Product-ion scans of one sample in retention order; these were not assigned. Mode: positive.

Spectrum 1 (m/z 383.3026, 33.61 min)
strong (>30%): 365.3108 355.3821 354.3976 323.2365
medium (5-30%): 327.0953 324.3071
weak (<5%): 366.2765 364.6639 341.2458 295.0395

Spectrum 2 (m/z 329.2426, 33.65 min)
strong (>30%): 311.1172 252.9464
medium (5-30%): 312.2550 297.3138 285.2585 283.0848 273.2950 271.3058 269.1358 268.3227 255.1673 250.9245 245.1450 217.1540 203.1018 197.1421 189.1761 183.1393 175.0593
weak (<5%): 287.2872 259.2242 231.0278

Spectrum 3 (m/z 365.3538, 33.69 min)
strong (>30%): 347.2999
medium (5-30%): 348.3028 333.3582 329.3099 319.3356 307.3203 305.2443 277.2100 207.2253 155.0794 123.1568
weak (<5%): 323.3391 309.3075 291.3227 253.3010 239.1555 197.1913 189.2293 179.1635 165.1737 163.1187 137.0775

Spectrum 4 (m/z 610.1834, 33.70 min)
strong (>30%): 355.0689
medium (5-30%): 418.9944 415.0356 400.9838 299.0611 285.0090 281.0505 239.0941 221.0836 149.0445
weak (<5%): 344.9756 266.9985 167.0550

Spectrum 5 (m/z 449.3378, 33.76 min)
strong (>30%): 431.4314
medium (5-30%): 432.4054 430.7159 421.4433 417.4099 413.4843 403.4704 393.2373 389.4090
weak (<5%): 433.2252 361.3678 349.3697 347.3821 309.2792 123.0452

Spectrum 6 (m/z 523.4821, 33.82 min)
strong (>30%): 506.3758 505.4116
medium (5-30%): 507.0622 491.5381 487.5004 477.5815 465.5303 463.4178 449.3438 435.4910 309.3819
weak (<5%): 447.4074 405.3926 401.2059 373.2354 337.3667 325.2921 323.2950 239.1414

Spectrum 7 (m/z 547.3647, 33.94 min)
strong (>30%): 489.4345 487.4117 480.3824 437.6822 337.0276 318.0026 296.8893 233.1510 229.7498 221.1507 193.7951 164.9201 149.0596 141.9604 141.9185 133.0855 123.1165 123.0428 109.1010 97.1009 95.0849
medium (5-30%): 183.1588

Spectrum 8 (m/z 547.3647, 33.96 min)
strong (>30%): 530.4659 529.5110 515.4732
medium (5-30%): 528.4873 517.4296 503.1548 491.4093 489.5461 488.5629 487.4514 486.8258 473.4270 460.3129 457.4938 453.3731 443.3483
weak (<5%): 513.3333 512.5480 511.5661 504.0794 469.5016 400.4357

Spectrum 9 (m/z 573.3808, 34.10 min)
strong (>30%): 556.4893 555.5071 515.3885
medium (5-30%): 564.9985 554.5243 541.3820 538.4828 537.6832 529.4518 527.6717 517.4659 513.4658 499.3784 496.4751 495.4528 488.4459 487.6886 485.6924 461.4706 447.5370 434.9518 357.2787

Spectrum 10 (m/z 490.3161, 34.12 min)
strong (>30%): 378.1899 377.1868
medium (5-30%): 434.2526 322.1276 321.1239
weak (<5%): 490.3121 433.2473 252.1665 234.1561

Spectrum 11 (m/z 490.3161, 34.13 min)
strong (>30%): 473.4253 434.3254
medium (5-30%): 472.5640 435.0043 433.3155 378.2513

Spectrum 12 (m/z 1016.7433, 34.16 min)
strong (>30%): 227.2153
medium (5-30%): 999.8525 359.2754
weak (<5%): 998.5848 403.3701 315.3056

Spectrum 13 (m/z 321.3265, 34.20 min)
strong (>30%): 321.3274
medium (5-30%): 303.2426 265.1264
weak (<5%): 304.0581 285.2559 251.2789 247.2571 225.2577 223.2238 219.1785 209.1730 205.1866 195.1751 179.1909 177.1896 163.1460 151.0658 111.1115

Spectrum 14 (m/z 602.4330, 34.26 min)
strong (>30%): 585.4756 584.5211 515.4042
medium (5-30%): 594.7252 593.8108 583.6852 567.3763 559.4352 558.6277 546.4984 545.6420 544.4913 543.4704 542.5355 528.5399 526.4747 524.4217 517.4310 513.3474 500.4084 490.5187 270.3143

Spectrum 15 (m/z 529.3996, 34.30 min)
strong (>30%): 473.2799 417.2175
medium (5-30%): 361.1550 267.1137 211.0508

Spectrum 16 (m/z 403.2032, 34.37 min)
strong (>30%): 347.1984
medium (5-30%): 385.3423 329.0827 286.3362
weak (<5%): 291.1313

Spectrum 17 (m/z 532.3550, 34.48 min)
strong (>30%): 515.5124 514.4819 476.3613 475.4362
medium (5-30%): 523.6780 513.5562 497.4814 496.4870 474.2993 473.5114 472.4008 471.4770 458.3457 447.2740 420.4655 309.3705
weak (<5%): 488.4974 487.3528 459.4136 434.4588 418.3321 297.1944

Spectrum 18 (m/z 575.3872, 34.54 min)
strong (>30%): 557.5116 517.5538 516.4426
medium (5-30%): 567.0900 558.4504 556.6483 539.4557 530.6606 529.0248 518.6238 515.3546 513.4487 512.3961 501.4764 499.3371 488.3929 487.4446 463.4482 459.4644 455.1590 417.3831 369.3199

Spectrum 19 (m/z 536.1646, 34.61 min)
strong (>30%): 415.0353 299.0609 281.0504 149.0444
medium (5-30%): 503.1056 359.0275 344.9754 341.0168 239.0941 223.0629 221.0835 167.0550 104.1068

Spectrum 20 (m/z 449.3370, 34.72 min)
strong (>30%): 431.3741
medium (5-30%): 433.1179 432.2985 413.4500 403.3941 393.1967 389.3641 375.4392
weak (<5%): 417.4373 405.3008 376.3225

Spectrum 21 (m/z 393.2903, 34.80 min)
strong (>30%): 335.3562 281.1991 280.1906 151.0095 150.0188 149.0592
medium (5-30%): 376.4037 374.8726 357.4077 333.1994 279.1354 263.1642 262.2513 169.0504 168.0858 167.0447 136.0319 114.0794 113.0755 109.0861
weak (<5%): 267.3141 115.0454

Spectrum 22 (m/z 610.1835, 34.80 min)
strong (>30%): 355.0686
medium (5-30%): 418.9941 415.0350 400.9835 299.0608 285.0088 281.0502 239.0939 221.0834 149.0443
weak (<5%): 344.9751 266.9981 167.0549

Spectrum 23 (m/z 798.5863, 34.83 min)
strong (>30%): 207.9973 184.0726
medium (5-30%): 770.9754 669.8940 591.5327 546.5927 120.9657 106.8860
weak (<5%): 614.3943 349.2593 299.0429

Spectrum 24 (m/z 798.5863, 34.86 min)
strong (>30%): 780.6577 739.6907 711.6378
medium (5-30%): 781.6801 766.6418 764.3512 762.6953 755.6259 741.6791 740.8259 738.6670 713.7251 704.6713 700.6804 657.5516 613.6045 612.0413 591.6350 514.3298 413.3684 207.9996 184.0444

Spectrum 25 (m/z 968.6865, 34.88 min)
strong (>30%): 227.1438
medium (5-30%): 951.6604 594.2313
weak (<5%): 531.3628 487.3257 359.3582

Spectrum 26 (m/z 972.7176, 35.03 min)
strong (>30%): 227.1539
medium (5-30%): 955.7683 359.3121
weak (<5%): 271.1547

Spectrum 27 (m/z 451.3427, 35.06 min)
strong (>30%): 433.4376
medium (5-30%): 434.4292 419.4281 415.4349 393.4199 392.3643 391.4264 377.3753 169.0788
weak (<5%): 351.4047 329.2127 309.3361 281.2920 193.1026 137.1631

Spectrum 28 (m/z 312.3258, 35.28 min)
strong (>30%): 312.3252
medium (5-30%): 312.3609 311.3148
weak (<5%): 312.2540 312.2204 311.2256

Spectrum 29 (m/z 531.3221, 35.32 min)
strong (>30%): 475.2854
medium (5-30%): 419.2583
weak (<5%): 476.0057

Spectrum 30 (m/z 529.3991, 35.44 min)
strong (>30%): 512.4519 511.3915 473.3082
medium (5-30%): 520.6641 497.3709 495.5584 494.5349 493.3657 485.3599 471.4327 469.3503 466.4079 455.3422 453.3778 445.2535 444.2600 441.3697 398.9160 397.2169 379.3394 293.1734 292.2248

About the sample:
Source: Homo sapiens
Instrument: LTQ Orbitrap Velos
Time: 36 h
Method: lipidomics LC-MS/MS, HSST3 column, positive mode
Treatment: mock infection (control)
Material: primary lung fibroblasts
Dataset: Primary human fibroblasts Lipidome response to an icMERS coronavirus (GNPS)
